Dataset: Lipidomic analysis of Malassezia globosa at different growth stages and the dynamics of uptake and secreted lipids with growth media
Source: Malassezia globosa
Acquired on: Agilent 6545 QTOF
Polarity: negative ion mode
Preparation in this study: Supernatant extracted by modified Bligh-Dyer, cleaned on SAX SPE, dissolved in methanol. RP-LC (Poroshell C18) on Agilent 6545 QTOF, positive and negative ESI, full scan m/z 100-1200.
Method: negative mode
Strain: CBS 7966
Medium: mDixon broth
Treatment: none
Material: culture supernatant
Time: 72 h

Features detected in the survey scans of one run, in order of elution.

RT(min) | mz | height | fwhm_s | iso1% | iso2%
7.85 | 158.036 | 9.4e2 | 15 | - | -
7.87 | 725.643 | 1.6e3 | 13 | - | -
7.87 | 174.024 | 1.6e3 | 12 | - | -
7.87 | 159.032 | 1.0e3 | 6 | - | -
7.87 | 955.971 | 1.7e3 | 5 | - | -
7.88 | 189.023 | 9.6e2 | 4 | - | -
7.89 | 220.027 | 1.1e3 | 3 | - | -
7.90 | 261.041 | 9.1e2 | 2 | - | -
7.91 | 177.002 | 1.1e3 | 5 | - | -
7.92 | 747.618 | 1.2e3 | 20 | - | -
7.95 | 186.007 | 1.7e3 | 10 | - | -
7.95 | 605.408 | 1.4e3 | 3 | 58 | -
7.97 | 116.928 | 9.2e2 | 5 | - | -
7.98 | 170.833 | 2.0e3 | 8 | - | -
7.98 | 128.999 | 1.0e3 | 8 | - | -
7.98 | 206.015 | 1.0e3 | 3 | - | -
7.98 | 762.601 | 9.3e2 | 18 | 68 | -
8.00 | 269.249 | 1.0e3 | 3 | - | -
8.00 | 132.014 | 1.7e3 | 4 | - | -
8.00 | 451.294 | 1.0e3 | 4 | - | -
8.01 | 235.023 | 9.9e2 | 5 | - | -
8.02 | 232.012 | 1.9e3 | 2 | - | -
8.02 | 176.020 | 1.3e3 | 4 | - | -
8.03 | 709.152 | 1.6e3 | 3 | - | -
8.04 | 245.029 | 1.0e3 | 5 | - | -
8.05 | 417.324 | 9.3e2 | 7 | - | -
8.06 | 175.021 | 1.8e3 | 7 | - | -
8.06 | 726.646 | 9.2e2 | 19 | - | -
8.06 | 129.021 | 1.9e3 | 7 | - | -
8.06 | 247.025 | 1.7e3 | 26 | - | -
8.07 | 765.570 | 1.3e3 | 4 | - | -
8.07 | 457.299 | 9.3e2 | 20 | - | -
8.08 | 125.900 | 1.3e3 | 3 | - | -
8.10 | 134.894 | 9.6e2 | 2 | - | -
8.11 | 105.017 | 1.7e3 | 3 | - | -
8.12 | 263.035 | 9.6e2 | 7 | - | -
8.13 | 710.153 | 9.8e2 | 3 | - | -
8.15 | 231.013 | 1.1e3 | 4 | - | -
8.18 | 174.828 | 1.1e3 | 2 | - | -
8.18 | 177.016 | 1.0e3 | 14 | - | -
8.21 | 234.026 | 1.3e3 | 12 | - | -
8.21 | 207.010 | 1.1e3 | 4 | - | -
8.22 | 161.005 | 9.5e2 | 4 | - | -
8.23 | 129.021 | 1.9e3 | 10 | - | -
8.23 | 168.836 | 1.6e3 | 2 | - | -
8.24 | 249.021 | 2.1e3 | 26 | - | -
8.26 | 231.012 | 9.4e2 | 8 | - | -
8.27 | 128.999 | 9.3e2 | 9 | - | -
8.27 | 159.021 | 9.1e2 | 10 | - | -
8.28 | 119.025 | 9.6e2 | 10 | - | -
8.29 | 248.025 | 2.0e3 | 5 | - | -
8.29 | 104.997 | 1.5e3 | 3 | - | -
8.29 | 149.004 | 1.3e3 | 4 | - | -
8.29 | 770.520 | 1.2e3 | 4 | 60 | -
8.29 | 489.317 | 1.1e3 | 11 | - | -
8.32 | 686.538 | 1.7e3 | 3 | 29 | -
8.33 | 530.320 | 9.3e2 | 6 | - | -
8.34 | 148.008 | 1.0e3 | 3 | - | -
8.34 | 112.007 | 1.4e3 | 11 | - | -
8.35 | 191.016 | 1.6e3 | 3 | - | -
8.36 | 201.023 | 2.3e3 | 16 | - | -
8.36 | 147.008 | 1.9e3 | 8 | - | -
8.36 | 219.010 | 9.6e2 | 3 | - | -
8.37 | 146.012 | 1.9e3 | 1 | - | -
8.39 | 175.022 | 1.4e3 | 5 | - | -
8.39 | 247.025 | 2.1e3 | 4 | - | -
8.41 | 173.010 | 1.3e3 | 7 | - | -
8.43 | 231.013 | 1.1e3 | 19 | - | -
8.45 | 217.034 | 1.1e3 | 5 | - | -
8.45 | 558.332 | 1.0e3 | 6 | - | -
8.48 | 143.901 | 1.6e3 | 4 | - | -
8.48 | 156.013 | 1.4e3 | 2 | - | -
8.48 | 116.025 | 9.7e2 | 4 | - | -
8.48 | 186.007 | 1.8e3 | 8 | - | -
8.51 | 136.862 | 1.5e3 | 6 | - | -
8.53 | 262.039 | 9.2e2 | 3 | - | -
8.54 | 234.026 | 1.7e3 | 2 | - | -
8.55 | 233.009 | 2.5e3 | 15 | - | -
8.55 | 139.007 | 1.1e3 | 5 | - | -
8.57 | 172.830 | 1.5e3 | 13 | - | -
8.58 | 112.007 | 1.3e3 | 4 | - | -
8.58 | 206.015 | 1.0e3 | 16 | - | -
8.59 | 684.524 | 9.6e2 | 5 | - | -
8.60 | 207.011 | 1.1e3 | 4 | - | -
8.62 | 113.003 | 2.2e3 | 2 | - | -
8.62 | 132.013 | 1.9e3 | 2 | - | -
8.63 | 246.027 | 1.5e3 | 4 | - | -
8.64 | 187.004 | 2.1e3 | 14 | - | -
8.64 | 119.025 | 9.2e2 | 9 | - | -
8.67 | 658.508 | 2.5e3 | 4 | 47 | -
8.67 | 471.277 | 1.8e3 | 5 | 42 | -
8.68 | 486.294 | 2.0e3 | 3 | - | -
8.68 | 239.061 | 1.2e3 | 3 | - | -
8.68 | 442.286 | 2.2e3 | 4 | - | -
8.68 | 417.324 | 1.8e3 | 3 | 35 | -
8.68 | 459.328 | 1.6e3 | 4 | - | -
8.68 | 109.041 | 1.3e3 | 7 | - | -
8.68 | 465.343 | 1.0e3 | 2 | - | -
8.68 | 415.324 | 1.0e3 | 2 | - | -
8.69 | 459.278 | 1.3e3 | 6 | - | -
8.69 | 479.359 | 1.2e3 | 5 | 48 | -
8.69 | 104.021 | 1.1e3 | 4 | - | -
8.69 | 458.281 | 9.9e2 | 6 | - | -
8.69 | 313.080 | 1.4e3 | 2 | - | -
8.69 | 218.929 | 1.2e3 | 3 | - | -
8.69 | 223.029 | 1.1e3 | 2 | - | -
8.69 | 485.295 | 9.4e2 | 5 | - | -
8.70 | 105.017 | 1.7e3 | 7 | - | -
8.70 | 174.828 | 9.2e2 | 17 | - | -
8.70 | 470.282 | 1.2e3 | 5 | - | -
8.75 | 247.024 | 1.7e3 | 5 | - | -
8.75 | 221.024 | 1.2e3 | 7 | - | -
8.76 | 146.012 | 1.5e3 | 5 | - | -
8.77 | 232.013 | 1.6e3 | 9 | - | -
8.77 | 112.007 | 1.4e3 | 5 | - | -
8.77 | 187.003 | 2.1e3 | 5 | - | -
8.77 | 231.013 | 9.3e2 | 4 | - | -
8.78 | 173.011 | 9.9e2 | 4 | - | -
8.78 | 531.318 | 1.1e3 | 10 | - | -
8.78 | 189.023 | 9.8e2 | 1 | - | -
8.79 | 734.539 | 9.3e2 | 4 | - | -
8.80 | 233.009 | 2.0e3 | 6 | - | -
8.80 | 207.010 | 9.1e2 | 5 | - | -
8.81 | 230.015 | 9.8e2 | 4 | - | -
8.82 | 128.001 | 1.3e3 | 3 | - | -
8.83 | 513.329 | 9.6e2 | 13 | - | -
8.83 | 516.324 | 1.3e3 | 7 | - | -
8.83 | 148.008 | 9.4e2 | 7 | - | -
8.83 | 141.021 | 9.1e2 | 2 | - | -
8.84 | 309.281 | 1.5e3 | 6 | - | -
8.85 | 645.512 | 1.6e3 | 4 | 50 | -
8.85 | 451.293 | 1.4e3 | 6 | 42 | -
8.86 | 417.323 | 2.4e3 | 5 | 43 | -
8.86 | 339.201 | 1.9e3 | 4 | - | -
8.86 | 313.079 | 1.9e3 | 4 | - | -
8.86 | 459.327 | 1.5e3 | 6 | - | -
8.86 | 265.149 | 9.8e2 | 7 | - | -
8.87 | 311.170 | 2.1e3 | 7 | 28 | -
8.87 | 149.009 | 1.4e3 | 4 | - | -
8.87 | 416.327 | 1.2e3 | 5 | - | -
8.87 | 460.332 | 9.6e2 | 6 | - | -
8.87 | 223.029 | 1.7e3 | 5 | - | -
8.88 | 239.060 | 2.1e3 | 4 | - | -
8.88 | 465.342 | 1.0e3 | 3 | - | -
8.88 | 166.042 | 9.5e2 | 2 | - | -
8.88 | 293.179 | 1.4e3 | 5 | - | -
8.88 | 116.026 | 1.0e3 | 7 | - | -
8.89 | 115.921 | 2.0e3 | 8 | - | -
8.89 | 480.361 | 1.1e3 | 4 | - | -
8.89 | 461.329 | 9.8e2 | 3 | - | -
8.90 | 255.234 | 9.1e2 | 6 | - | -
8.91 | 139.007 | 1.1e3 | 3 | - | -
8.92 | 132.923 | 1.5e3 | 10 | - | -
8.93 | 489.320 | 1.5e3 | 8 | - | -
8.93 | 247.025 | 1.7e3 | 6 | - | -
8.95 | 128.998 | 1.0e3 | 6 | - | -
8.97 | 207.010 | 1.2e3 | 6 | - | -
8.98 | 231.012 | 1.0e3 | 9 | - | -
8.99 | 119.025 | 1.2e3 | 2 | - | -
9.00 | 671.529 | 1.6e3 | 4 | 67 | -
9.01 | 247.061 | 1.1e3 | 5 | - | -
9.02 | 247.027 | 1.3e3 | 3 | - | -
9.03 | 132.013 | 1.6e3 | 5 | - | -
9.04 | 248.025 | 2.3e3 | 8 | - | -
9.05 | 207.011 | 9.3e2 | 4 | - | -
9.05 | 177.016 | 1.2e3 | 2 | - | -
9.07 | 231.014 | 1.0e3 | 4 | - | -
9.09 | 172.830 | 1.3e3 | 5 | - | -
9.09 | 457.299 | 1.0e3 | 6 | - | -
9.09 | 525.455 | 9.3e2 | 3 | 43 | -
9.09 | 278.034 | 9.2e2 | 8 | - | -
9.10 | 234.027 | 1.3e3 | 6 | - | -
9.10 | 146.012 | 1.6e3 | 6 | - | -
9.11 | 231.012 | 1.0e3 | 10 | - | -
9.11 | 177.001 | 9.8e2 | 8 | - | -
9.12 | 531.314 | 1.4e3 | 3 | - | -
9.12 | 530.322 | 1.1e3 | 6 | - | -
9.12 | 429.286 | 1.5e3 | 29 | - | -
9.12 | 311.296 | 1.5e3 | 2 | - | -
9.13 | 220.028 | 1.3e3 | 2 | - | -
9.16 | 103.002 | 1.5e3 | 8 | - | -
9.18 | 201.023 | 2.2e3 | 6 | - | -
9.20 | 174.024 | 1.6e3 | 7 | - | -
9.21 | 123.902 | 1.9e3 | 6 | - | -
9.21 | 104.997 | 1.4e3 | 11 | - | -
9.21 | 684.523 | 1.3e3 | 4 | 43 | -
9.21 | 737.184 | 1.1e3 | 8 | - | -
9.21 | 217.035 | 9.1e2 | 14 | - | -
9.22 | 174.828 | 1.0e3 | 4 | - | -
9.23 | 811.183 | 9.3e2 | 9 | 62 | -
9.24 | 190.019 | 1.3e3 | 3 | - | -
9.24 | 245.029 | 1.2e3 | 3 | - | -
9.24 | 277.016 | 9.3e2 | 3 | - | -
9.25 | 129.004 | 1.0e3 | 2 | - | -
9.26 | 132.923 | 1.2e3 | 2 | - | -
9.26 | 128.001 | 1.0e3 | 5 | - | -
9.27 | 116.025 | 1.1e3 | 2 | - | -
9.27 | 672.523 | 1.0e3 | 4 | - | -
9.28 | 783.171 | 2.0e3 | 12 | - | -
9.28 | 785.171 | 9.4e2 | 11 | 62 | -
9.29 | 782.174 | 9.7e2 | 13 | - | -
9.29 | 161.011 | 9.2e2 | 2 | - | -
9.30 | 177.016 | 1.3e3 | 6 | - | -
9.30 | 784.172 | 1.2e3 | 15 | - | -
9.30 | 428.290 | 1.0e3 | 8 | - | -
9.30 | 132.021 | 1.0e3 | 5 | - | -
9.31 | 255.234 | 1.0e3 | 15 | - | -
9.31 | 160.009 | 9.2e2 | 5 | - | -
9.31 | 221.023 | 9.1e2 | 4 | - | -
9.32 | 115.921 | 1.8e3 | 4 | - | -
9.33 | 121.041 | 1.3e3 | 3 | - | -
9.33 | 230.015 | 1.3e3 | 4 | - | -
9.34 | 104.021 | 1.0e3 | 2 | - | -
9.34 | 207.011 | 1.1e3 | 10 | - | -
9.35 | 669.512 | 1.9e3 | 5 | 51 | -
9.38 | 219.028 | 1.7e3 | 5 | - | -
9.38 | 139.008 | 1.1e3 | 2 | - | -
9.41 | 207.012 | 9.1e2 | 9 | - | -
9.42 | 235.023 | 1.2e3 | 3 | - | -
9.43 | 177.016 | 1.0e3 | 8 | - | -
9.44 | 149.004 | 1.2e3 | 5 | - | -
9.44 | 698.537 | 9.9e2 | 5 | - | -
9.45 | 132.013 | 1.4e3 | 7 | - | -
9.45 | 107.025 | 1.4e3 | 6 | - | -
9.45 | 206.014 | 1.1e3 | 8 | - | -
9.45 | 530.319 | 9.6e2 | 4 | - | -
9.45 | 191.016 | 1.4e3 | 8 | - | -
9.46 | 339.201 | 1.8e3 | 5 | - | -
9.48 | 249.021 | 1.9e3 | 15 | - | -
9.49 | 104.021 | 1.0e3 | 3 | - | -
9.49 | 231.012 | 1.3e3 | 4 | - | -
9.50 | 160.009 | 9.8e2 | 3 | - | -
9.51 | 218.928 | 1.1e3 | 2 | - | -
9.51 | 262.038 | 9.1e2 | 5 | - | -
9.53 | 489.315 | 1.4e3 | 19 | - | -
9.54 | 173.010 | 1.1e3 | 2 | - | -
9.54 | 148.008 | 1.0e3 | 7 | - | -
9.54 | 459.327 | 9.1e2 | 8 | - | -
9.55 | 245.030 | 1.0e3 | 7 | - | -
9.55 | 218.031 | 1.4e3 | 3 | - | -
9.56 | 147.009 | 2.2e3 | 3 | - | -
9.60 | 749.534 | 9.9e2 | 4 | - | -
9.61 | 754.525 | 1.3e3 | 4 | 60 | -
9.61 | 217.036 | 9.9e2 | 5 | - | -
9.62 | 247.061 | 1.1e3 | 10 | - | -
9.64 | 177.002 | 9.8e2 | 3 | - | -
9.64 | 207.011 | 1.0e3 | 9 | - | -
9.65 | 186.007 | 2.1e3 | 5 | - | -
9.65 | 161.004 | 1.5e3 | 1 | - | -
9.65 | 104.021 | 9.7e2 | 5 | - | -
9.67 | 451.294 | 1.5e3 | 3 | - | -
9.68 | 489.311 | 1.0e3 | 2 | - | -
9.69 | 223.029 | 9.7e2 | 3 | - | -
9.69 | 239.060 | 1.3e3 | 5 | - | -
9.71 | 202.037 | 9.5e2 | 5 | - | -
9.72 | 245.028 | 1.1e3 | 7 | - | -
9.72 | 104.997 | 1.6e3 | 3 | - | -
9.73 | 246.065 | 9.4e2 | 5 | - | -
9.74 | 105.017 | 1.3e3 | 5 | - | -
9.74 | 176.019 | 1.5e3 | 3 | - | -
9.75 | 218.013 | 9.1e2 | 9 | - | -
9.76 | 129.003 | 1.0e3 | 5 | - | -
9.76 | 983.992 | 9.2e2 | 9 | - | -
9.76 | 149.005 | 1.7e3 | 2 | - | -
9.77 | 247.024 | 1.7e3 | 18 | - | -
9.77 | 168.836 | 1.7e3 | 6 | - | -
9.77 | 125.900 | 1.4e3 | 15 | - | -
9.78 | 235.023 | 1.0e3 | 5 | - | -
9.79 | 170.833 | 1.7e3 | 8 | - | -
9.79 | 231.012 | 1.4e3 | 5 | - | -
9.80 | 219.050 | 1.0e3 | 8 | - | -
9.81 | 160.010 | 1.3e3 | 2 | - | -
9.81 | 119.025 | 1.1e3 | 4 | - | -
9.82 | 116.929 | 9.9e2 | 3 | - | -
9.82 | 262.039 | 9.2e2 | 9 | - | -
9.86 | 173.010 | 9.6e2 | 10 | - | -
9.86 | 112.006 | 1.4e3 | 7 | - | -
9.87 | 246.026 | 2.0e3 | 3 | - | -
9.87 | 146.012 | 1.6e3 | 1 | - | -
9.89 | 293.179 | 9.8e2 | 18 | - | -
9.90 | 559.329 | 1.3e3 | 7 | 41 | -
9.90 | 417.324 | 1.0e3 | 5 | - | -
9.91 | 749.535 | 2.4e3 | 4 | 47 | -
9.91 | 156.015 | 1.6e3 | 6 | - | -
9.91 | 143.901 | 1.8e3 | 3 | - | -
9.91 | 822.513 | 1.3e3 | 5 | 51 | -
9.91 | 513.329 | 1.1e3 | 5 | - | -
9.92 | 771.539 | 1.2e3 | 4 | - | -
9.92 | 730.546 | 2.3e3 | 4 | 51 | 22
9.92 | 800.546 | 1.7e3 | 4 | 56 | 36
9.92 | 429.286 | 1.1e3 | 4 | - | -
9.92 | 139.007 | 9.4e2 | 8 | - | -
9.93 | 772.537 | 2.5e3 | 4 | 48 | -
9.93 | 159.022 | 1.1e3 | 6 | - | -
9.94 | 689.548 | 2.1e3 | 4 | - | -
9.94 | 774.550 | 1.3e3 | 4 | 36 | -
9.94 | 771.515 | 1.1e3 | 3 | - | -
9.96 | 218.928 | 1.2e3 | 6 | - | -
9.99 | 109.041 | 1.1e3 | 2 | - | -
9.99 | 159.023 | 1.1e3 | 3 | - | -
9.99 | 219.049 | 1.1e3 | 7 | - | -
9.99 | 247.061 | 9.6e2 | 7 | - | -
9.99 | 261.043 | 1.0e3 | 2 | - | -
9.99 | 173.011 | 9.5e2 | 7 | - | -
10.00 | 115.920 | 1.5e3 | 10 | - | -
10.02 | 339.201 | 1.9e3 | 2 | 21 | -
10.02 | 221.024 | 9.9e2 | 15 | - | -
10.05 | 235.023 | 1.1e3 | 5 | - | -
10.05 | 159.020 | 1.1e3 | 3 | - | -
10.05 | 207.010 | 1.3e3 | 4 | - | -
10.05 | 247.061 | 1.2e3 | 1 | - | -
10.05 | 231.013 | 1.2e3 | 9 | - | -
10.06 | 175.021 | 1.6e3 | 3 | - | -
10.07 | 756.562 | 1.2e3 | 5 | 64 | -
10.07 | 128.998 | 1.1e3 | 10 | - | -
10.07 | 221.009 | 9.7e2 | 4 | - | -
10.07 | 780.542 | 1.9e3 | 4 | 61 | -
10.07 | 798.553 | 1.5e3 | 2 | 60 | -
10.08 | 190.019 | 2.0e3 | 2 | - | -
10.08 | 489.314 | 1.4e3 | 3 | - | -
10.08 | 775.552 | 1.4e3 | 3 | - | -
10.08 | 558.333 | 9.8e2 | 9 | - | -
10.08 | 160.011 | 9.1e2 | 14 | - | -
10.09 | 530.322 | 1.5e3 | 4 | - | -
10.09 | 293.179 | 1.2e3 | 12 | - | -
10.09 | 776.554 | 1.1e3 | 1 | - | -
10.10 | 129.021 | 2.5e3 | 8 | - | -
10.10 | 174.024 | 1.5e3 | 5 | - | -
10.10 | 182.989 | 1.9e3 | 6 | - | -
10.11 | 148.008 | 9.4e2 | 7 | - | -
10.11 | 247.023 | 1.3e3 | 6 | - | -
10.12 | 177.001 | 1.1e3 | 7 | - | -
10.14 | 119.025 | 9.3e2 | 3 | - | -
10.15 | 234.026 | 1.1e3 | 4 | - | -
10.17 | 293.179 | 1.1e3 | 4 | - | -
10.18 | 451.294 | 1.2e3 | 12 | - | -
10.19 | 161.005 | 1.4e3 | 6 | - | -
10.19 | 116.026 | 1.1e3 | 9 | - | -
10.20 | 218.052 | 9.6e2 | 2 | - | -
10.21 | 383.354 | 1.2e3 | 6 | - | -
10.22 | 168.836 | 1.5e3 | 2 | - | -
10.22 | 102.005 | 9.4e2 | 4 | - | -
10.24 | 172.830 | 1.5e3 | 6 | - | -
10.25 | 249.021 | 1.7e3 | 21 | - | -
10.28 | 159.021 | 9.1e2 | 2 | - | -
10.29 | 132.924 | 1.5e3 | 2 | - | -
10.30 | 221.024 | 1.1e3 | 7 | - | -
10.33 | 673.533 | 1.3e3 | 5 | - | -
10.33 | 219.028 | 1.1e3 | 3 | - | -
10.34 | 461.309 | 9.8e2 | 5 | - | -
10.37 | 230.015 | 1.2e3 | 6 | - | -
10.37 | 177.002 | 1.0e3 | 3 | - | -
10.38 | 235.022 | 1.0e3 | 3 | - | -
10.40 | 104.021 | 1.0e3 | 8 | - | -
10.40 | 206.015 | 1.2e3 | 6 | - | -
10.41 | 219.049 | 1.0e3 | 3 | - | -
10.43 | 146.012 | 1.7e3 | 17 | - | -
10.43 | 220.027 | 9.7e2 | 7 | - | -
10.44 | 701.585 | 9.6e2 | 14 | - | -
10.45 | 207.011 | 1.1e3 | 6 | - | -
10.46 | 123.902 | 1.6e3 | 6 | - | -
10.47 | 235.024 | 1.2e3 | 9 | - | -
10.50 | 128.001 | 1.1e3 | 4 | - | -
10.51 | 247.024 | 1.4e3 | 19 | - | -
10.52 | 132.013 | 1.7e3 | 5 | - | -
10.52 | 233.030 | 1.1e3 | 2 | - | -
10.53 | 857.190 | 2.4e3 | 6 | 73 | 55
10.53 | 161.004 | 1.1e3 | 3 | - | -
10.54 | 113.003 | 1.9e3 | 6 | - | -
10.54 | 245.029 | 1.3e3 | 6 | - | -
10.55 | 811.202 | 1.4e3 | 12 | - | -
10.56 | 185.011 | 1.1e3 | 8 | - | -
10.56 | 116.928 | 1.2e3 | 2 | - | -
10.57 | 856.195 | 1.1e3 | 8 | - | -
10.57 | 885.201 | 1.0e3 | 6 | - | -
10.57 | 335.013 | 9.8e2 | 6 | - | -
10.57 | 812.202 | 1.0e3 | 11 | - | -
10.61 | 262.039 | 9.2e2 | 12 | - | -
10.64 | 186.007 | 2.2e3 | 2 | - | -
10.64 | 206.014 | 1.1e3 | 7 | - | -
10.65 | 218.032 | 1.8e3 | 8 | - | -
10.66 | 104.001 | 9.7e2 | 4 | - | -
10.66 | 255.233 | 1.1e3 | 6 | - | -
10.66 | 218.929 | 1.0e3 | 5 | - | -
10.73 | 172.831 | 1.4e3 | 2 | - | -
10.73 | 128.999 | 1.4e3 | 6 | - | -
10.73 | 116.928 | 9.7e2 | 3 | - | -
10.77 | 221.026 | 9.7e2 | 2 | - | -
10.80 | 160.009 | 9.9e2 | 5 | - | -
10.80 | 969.006 | 9.5e2 | 13 | - | -
10.81 | 107.025 | 9.2e2 | 6 | - | -
10.81 | 694.543 | 1.4e3 | 5 | - | -
10.83 | 147.009 | 2.0e3 | 6 | - | -
10.84 | 159.023 | 9.4e2 | 5 | - | -
10.87 | 133.009 | 1.9e3 | 3 | - | -
10.89 | 191.016 | 2.2e3 | 3 | - | -
10.89 | 489.319 | 1.2e3 | 8 | - | -
10.89 | 104.001 | 1.0e3 | 4 | - | -
10.89 | 223.029 | 9.9e2 | 5 | - | -
10.89 | 206.015 | 9.5e2 | 20 | - | -
